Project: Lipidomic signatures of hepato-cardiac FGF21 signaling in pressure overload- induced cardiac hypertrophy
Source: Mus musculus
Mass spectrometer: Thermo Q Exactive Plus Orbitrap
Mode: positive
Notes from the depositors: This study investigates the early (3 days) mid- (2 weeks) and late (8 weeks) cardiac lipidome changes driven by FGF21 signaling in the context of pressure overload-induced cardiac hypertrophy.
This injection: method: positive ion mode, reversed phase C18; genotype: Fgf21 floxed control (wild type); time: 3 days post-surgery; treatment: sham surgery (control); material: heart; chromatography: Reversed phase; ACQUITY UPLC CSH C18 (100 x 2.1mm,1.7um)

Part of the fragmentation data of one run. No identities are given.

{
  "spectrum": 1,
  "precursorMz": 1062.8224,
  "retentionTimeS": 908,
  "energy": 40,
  "mz": [88.1126],
  "int": [100]
}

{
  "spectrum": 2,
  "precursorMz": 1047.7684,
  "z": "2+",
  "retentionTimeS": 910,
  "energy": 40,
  "mz": [145.0493,166.1580,202.1069,203.1097,283.2623,284.1850,284.2664,285.1803,324.2147,340.3202,341.3253,366.3360,595.4301,623.5026,737.0269,737.5205,778.5564,1047.7681,1106.7854,1389.9561,1673.1349,1674.1283],
  "int": [28,10,67,6,84,9,14,14,12,100,16,6,5,10,6,8,6,69,7,9,9,9]
}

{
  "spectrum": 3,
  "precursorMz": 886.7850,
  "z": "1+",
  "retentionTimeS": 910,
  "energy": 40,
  "mz": [88.1126],
  "int": [100]
}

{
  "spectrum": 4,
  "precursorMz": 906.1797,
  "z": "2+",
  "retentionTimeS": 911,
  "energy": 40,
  "mz": [128.1061,145.0492,166.1584,202.1070,283.2624,284.1852,284.2659,285.1807,324.2158,340.3202,341.3241,366.3354,453.8400,595.4311,595.9316,623.5013,823.5966,906.1733,1106.7703,1107.7865,1389.9548,1390.9659],
  "int": [5,26,6,53,83,7,15,8,6,82,19,7,8,9,10,8,5,100,7,6,11,10]
}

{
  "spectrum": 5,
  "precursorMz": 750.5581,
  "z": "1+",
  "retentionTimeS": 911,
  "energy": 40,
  "mz": [88.1126],
  "int": [100]
}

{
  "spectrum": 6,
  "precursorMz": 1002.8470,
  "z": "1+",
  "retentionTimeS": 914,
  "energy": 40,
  "mz": [85.1017,102.1281],
  "int": [20,100]
}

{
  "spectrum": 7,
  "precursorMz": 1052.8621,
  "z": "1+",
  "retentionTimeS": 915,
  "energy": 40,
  "mz": [74.0971,85.1017,102.1281],
  "int": [6,21,100]
}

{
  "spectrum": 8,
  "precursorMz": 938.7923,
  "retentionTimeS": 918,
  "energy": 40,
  "mz": [88.1126],
  "int": [100]
}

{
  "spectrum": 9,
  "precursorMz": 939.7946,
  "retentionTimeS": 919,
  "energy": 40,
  "mz": [88.1125,89.1158],
  "int": [100,7]
}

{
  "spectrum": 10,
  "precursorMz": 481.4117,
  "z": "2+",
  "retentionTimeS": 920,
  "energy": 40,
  "mz": [67.0550,71.0862,81.0705,84.0813,95.0860,102.0917,123.1169,283.2625,284.2662,340.3201,341.3233,481.4112,540.4246,679.5593],
  "int": [4,3,22,13,6,37,26,60,5,50,5,100,12,4]
}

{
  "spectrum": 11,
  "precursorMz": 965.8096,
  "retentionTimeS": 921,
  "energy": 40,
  "mz": [88.1126,89.1158],
  "int": [100,9]
}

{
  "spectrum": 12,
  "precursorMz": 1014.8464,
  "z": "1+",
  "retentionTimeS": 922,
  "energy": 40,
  "mz": [88.1126],
  "int": [100]
}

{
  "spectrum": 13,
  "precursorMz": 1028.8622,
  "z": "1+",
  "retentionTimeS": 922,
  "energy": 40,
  "mz": [85.1017,102.1281],
  "int": [21,100]
}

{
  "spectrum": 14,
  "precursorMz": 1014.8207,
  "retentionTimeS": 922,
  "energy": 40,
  "mz": [88.1126],
  "int": [100]
}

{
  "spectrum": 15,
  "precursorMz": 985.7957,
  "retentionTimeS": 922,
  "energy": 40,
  "mz": [79.0549,81.0705,88.1126,91.0546,324.0341,496.4425,733.5063],
  "int": [73,67,100,88,60,52,48]
}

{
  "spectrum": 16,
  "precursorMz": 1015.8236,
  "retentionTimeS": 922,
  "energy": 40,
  "mz": [88.1126,89.1158],
  "int": [100,8]
}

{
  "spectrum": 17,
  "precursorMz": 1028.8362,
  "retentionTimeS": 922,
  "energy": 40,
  "mz": [85.1017,102.1280],
  "int": [20,100]
}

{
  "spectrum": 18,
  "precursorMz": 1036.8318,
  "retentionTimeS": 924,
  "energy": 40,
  "mz": [88.1128,228.0693,639.2325,666.5681,737.0416],
  "int": [98,84,100,92,85]
}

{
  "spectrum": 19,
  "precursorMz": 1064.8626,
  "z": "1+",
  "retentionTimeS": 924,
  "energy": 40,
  "mz": [88.1126],
  "int": [100]
}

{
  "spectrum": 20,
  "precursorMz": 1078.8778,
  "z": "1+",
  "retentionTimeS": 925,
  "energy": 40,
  "mz": [85.1017,102.1280],
  "int": [18,100]
}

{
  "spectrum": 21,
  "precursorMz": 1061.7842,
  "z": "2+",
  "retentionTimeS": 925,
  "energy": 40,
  "mz": [166.1584,202.1070,203.1093,228.1230,283.2624,284.1850,284.2667,285.1801,311.2935,312.2975,324.2160,340.3200,341.3238,368.3511,369.3540,485.2842,623.4996,651.5276,737.5244,751.0382,1061.7838,1389.9598],
  "int": [7,54,5,6,38,9,6,11,36,6,8,47,8,42,8,6,4,4,4,5,100,4]
}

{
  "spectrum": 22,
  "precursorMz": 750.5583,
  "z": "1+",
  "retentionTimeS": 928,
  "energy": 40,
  "mz": [88.1126],
  "int": [100]
}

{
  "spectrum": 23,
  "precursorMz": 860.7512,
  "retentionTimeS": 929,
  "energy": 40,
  "mz": [60.0816],
  "int": [100]
}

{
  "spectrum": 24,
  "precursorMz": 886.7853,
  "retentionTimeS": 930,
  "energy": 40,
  "mz": [67.0547,74.9330,75.1010,81.0705,88.1127,93.0706,179.1434,184.0717,262.1333,272.9802,277.2151,307.8297,575.5031,625.4692,681.3995,869.7072,874.4235],
  "int": [40,40,37,70,76,56,57,43,46,36,100,39,44,50,49,53,51]
}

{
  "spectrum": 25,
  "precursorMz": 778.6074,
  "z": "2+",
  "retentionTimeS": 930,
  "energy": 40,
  "mz": [116.1435,123.1169,128.1069,145.0493,202.1070,283.2624,284.1848,285.1806,311.2936,324.2159,340.3201,341.3238,368.3514,369.3554,453.8411,467.8571,651.5307,778.6046,823.5967,851.6313,1106.7750,1134.8087],
  "int": [3,11,2,10,18,19,3,2,17,2,20,2,19,2,4,4,2,100,2,2,4,4]
}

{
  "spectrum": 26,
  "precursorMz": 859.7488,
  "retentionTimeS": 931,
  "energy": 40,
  "mz": [67.0549,69.0706,81.0705,88.1125,93.9024,95.0860,110.1041,111.9505,417.0958,543.6094,604.5188],
  "int": [88,84,100,55,49,70,46,49,53,48,53]
}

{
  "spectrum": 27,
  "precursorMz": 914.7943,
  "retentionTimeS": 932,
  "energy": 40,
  "mz": [88.1126],
  "int": [100]
}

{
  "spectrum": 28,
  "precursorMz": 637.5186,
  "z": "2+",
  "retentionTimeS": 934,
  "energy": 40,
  "mz": [95.0859,99.0443,102.0916,103.0949,123.1168,128.1069,145.0493,202.1069,283.2623,284.1850,284.2658,311.2935,312.2969,340.3201,341.3235,368.3513,369.3549,637.5184,823.5997,824.6028,851.6312,852.6330],
  "int": [5,2,43,2,17,3,8,15,24,2,5,23,5,28,6,26,7,100,7,4,7,5]
}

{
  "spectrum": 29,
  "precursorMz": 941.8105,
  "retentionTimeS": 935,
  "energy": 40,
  "mz": [88.1125,89.1158],
  "int": [100,9]
}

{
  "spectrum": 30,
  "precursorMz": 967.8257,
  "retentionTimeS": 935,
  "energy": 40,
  "mz": [88.1125,89.1156],
  "int": [100,9]
}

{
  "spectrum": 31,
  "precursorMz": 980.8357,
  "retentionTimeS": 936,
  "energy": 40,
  "mz": [85.1017,102.1281],
  "int": [14,100]
}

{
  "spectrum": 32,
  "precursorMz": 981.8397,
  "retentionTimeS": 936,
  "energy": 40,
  "mz": [85.1017,102.1281,103.1313],
  "int": [15,100,10]
}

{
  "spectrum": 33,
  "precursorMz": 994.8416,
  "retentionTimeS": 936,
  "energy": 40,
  "mz": [88.1125,89.1159,99.0808,116.1071],
  "int": [25,6,8,100]
}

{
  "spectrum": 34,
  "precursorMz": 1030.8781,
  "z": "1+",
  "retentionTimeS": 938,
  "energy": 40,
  "mz": [85.1017,102.1280],
  "int": [16,100]
}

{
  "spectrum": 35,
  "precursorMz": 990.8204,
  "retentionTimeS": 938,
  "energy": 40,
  "mz": [88.1126],
  "int": [100]
}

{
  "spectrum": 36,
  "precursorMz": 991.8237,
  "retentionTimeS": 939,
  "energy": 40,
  "mz": [88.1126,89.1157],
  "int": [100,8]
}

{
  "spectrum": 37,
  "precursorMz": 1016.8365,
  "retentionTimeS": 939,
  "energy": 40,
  "mz": [88.1126],
  "int": [100]
}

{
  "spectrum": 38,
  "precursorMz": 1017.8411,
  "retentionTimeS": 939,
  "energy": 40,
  "mz": [88.1126,89.1157],
  "int": [100,7]
}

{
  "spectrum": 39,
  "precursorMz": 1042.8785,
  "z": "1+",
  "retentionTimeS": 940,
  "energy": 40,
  "mz": [88.1125],
  "int": [100]
}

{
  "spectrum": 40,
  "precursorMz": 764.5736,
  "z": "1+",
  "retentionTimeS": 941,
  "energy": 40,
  "mz": [60.0816,102.1280],
  "int": [9,100]
}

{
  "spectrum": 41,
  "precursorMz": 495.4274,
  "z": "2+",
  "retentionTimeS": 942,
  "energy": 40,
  "mz": [71.0864,79.0546,81.0704,84.0813,85.1016,95.0859,102.0916,123.1168,128.1067,283.2623,284.2656,311.2935,312.2968,340.3200,341.3241,368.3514,369.3531,495.4267,540.4239,568.4576,679.5596,707.5913],
  "int": [3,2,20,11,2,6,38,25,2,28,3,27,3,23,3,23,2,100,7,5,2,2]
}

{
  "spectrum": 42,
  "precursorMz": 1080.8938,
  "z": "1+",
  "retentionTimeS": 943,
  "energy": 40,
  "mz": [85.1017,102.1280],
  "int": [19,100]
}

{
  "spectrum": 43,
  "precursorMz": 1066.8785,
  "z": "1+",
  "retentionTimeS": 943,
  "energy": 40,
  "mz": [88.1126],
  "int": [100]
}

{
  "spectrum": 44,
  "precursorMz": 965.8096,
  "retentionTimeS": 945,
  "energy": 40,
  "mz": [67.0549,74.0972,88.1072,88.1125,130.9765,907.6984],
  "int": [30,100,29,73,29,35]
}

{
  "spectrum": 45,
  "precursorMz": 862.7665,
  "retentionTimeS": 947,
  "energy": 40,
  "mz": [60.0816],
  "int": [100]
}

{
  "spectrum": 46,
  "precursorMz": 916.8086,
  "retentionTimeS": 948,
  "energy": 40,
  "mz": [88.1125],
  "int": [100]
}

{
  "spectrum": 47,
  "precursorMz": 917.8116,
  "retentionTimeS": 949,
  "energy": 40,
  "mz": [88.1125,89.1157],
  "int": [100,9]
}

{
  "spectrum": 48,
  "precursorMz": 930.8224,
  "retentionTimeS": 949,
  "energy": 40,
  "mz": [74.0971,85.1017,102.1280],
  "int": [7,17,100]
}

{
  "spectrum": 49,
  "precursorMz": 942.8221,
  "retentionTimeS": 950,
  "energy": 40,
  "mz": [88.1125],
  "int": [100]
}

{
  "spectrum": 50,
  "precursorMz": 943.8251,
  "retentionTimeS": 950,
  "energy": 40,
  "mz": [88.1125,89.1157],
  "int": [100,9]
}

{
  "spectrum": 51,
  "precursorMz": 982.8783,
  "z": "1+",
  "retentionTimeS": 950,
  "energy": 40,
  "mz": [85.1017,102.1280],
  "int": [14,100]
}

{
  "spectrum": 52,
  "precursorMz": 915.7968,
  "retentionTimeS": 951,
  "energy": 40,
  "mz": [74.8873,93.9126,141.1568,264.8820,299.2742,576.2917,731.7064,743.6564,811.8556],
  "int": [80,77,79,84,77,86,100,98,90]
}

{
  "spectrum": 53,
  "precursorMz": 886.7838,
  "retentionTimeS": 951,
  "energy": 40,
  "mz": [67.0517,67.0550,69.0706,71.0862,79.0549,81.0705,83.0860,91.0547,93.0701,95.0858,105.0701,107.0860,109.1014,119.0857,123.1178,564.5015,565.5121,575.5009,587.5068,589.5167,599.5007,870.4212],
  "int": [13,100,29,18,29,81,29,40,24,75,19,26,33,23,14,13,14,14,13,62,52,12]
}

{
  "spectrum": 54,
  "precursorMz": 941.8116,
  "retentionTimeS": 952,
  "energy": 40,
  "mz": [82.0655,171.9062,264.2675,265.2714,342.9879,350.1518,494.6911,873.2554],
  "int": [34,23,100,52,21,22,23,24]
}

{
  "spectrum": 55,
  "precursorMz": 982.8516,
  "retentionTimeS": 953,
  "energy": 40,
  "mz": [85.1017,102.1280],
  "int": [15,100]
}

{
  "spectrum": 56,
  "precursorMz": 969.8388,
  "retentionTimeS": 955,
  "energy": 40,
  "mz": [88.1126,89.1158],
  "int": [100,9]
}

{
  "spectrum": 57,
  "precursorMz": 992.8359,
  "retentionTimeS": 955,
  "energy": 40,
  "mz": [88.1126],
  "int": [100]
}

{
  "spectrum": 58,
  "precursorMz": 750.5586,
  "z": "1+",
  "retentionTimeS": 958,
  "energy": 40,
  "mz": [88.1126],
  "int": [100]
}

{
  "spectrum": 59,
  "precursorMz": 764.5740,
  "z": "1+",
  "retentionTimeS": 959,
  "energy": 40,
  "mz": [60.0816,102.1280],
  "int": [8,100]
}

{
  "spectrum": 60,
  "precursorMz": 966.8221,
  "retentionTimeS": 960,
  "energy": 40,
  "mz": [74.0972,88.1125,102.1280,329.0002,430.9995,554.2733,716.3638],
  "int": [45,100,39,27,28,27,34]
}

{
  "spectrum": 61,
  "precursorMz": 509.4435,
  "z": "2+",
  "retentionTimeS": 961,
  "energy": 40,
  "mz": [71.0860,81.0704,84.0815,85.1015,88.1124,95.0858,102.0916,123.1169,311.2934,312.2964,326.2692,367.3059,368.3514,369.3538,509.4414,568.4550,707.5872,974.4523],
  "int": [7,28,17,6,8,11,57,30,66,5,3,3,56,9,100,14,4,3]
}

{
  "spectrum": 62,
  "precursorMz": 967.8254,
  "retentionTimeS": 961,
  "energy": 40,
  "mz": [70.0877,74.0971,81.0703,88.1124,93.0700,95.0861,102.1285,240.9829,260.1280,407.8671,597.6273,662.2281,938.6774],
  "int": [34,79,36,100,42,55,50,34,33,42,38,41,43]
}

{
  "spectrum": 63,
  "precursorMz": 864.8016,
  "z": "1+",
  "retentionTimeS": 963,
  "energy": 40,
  "mz": [60.0816],
  "int": [100]
}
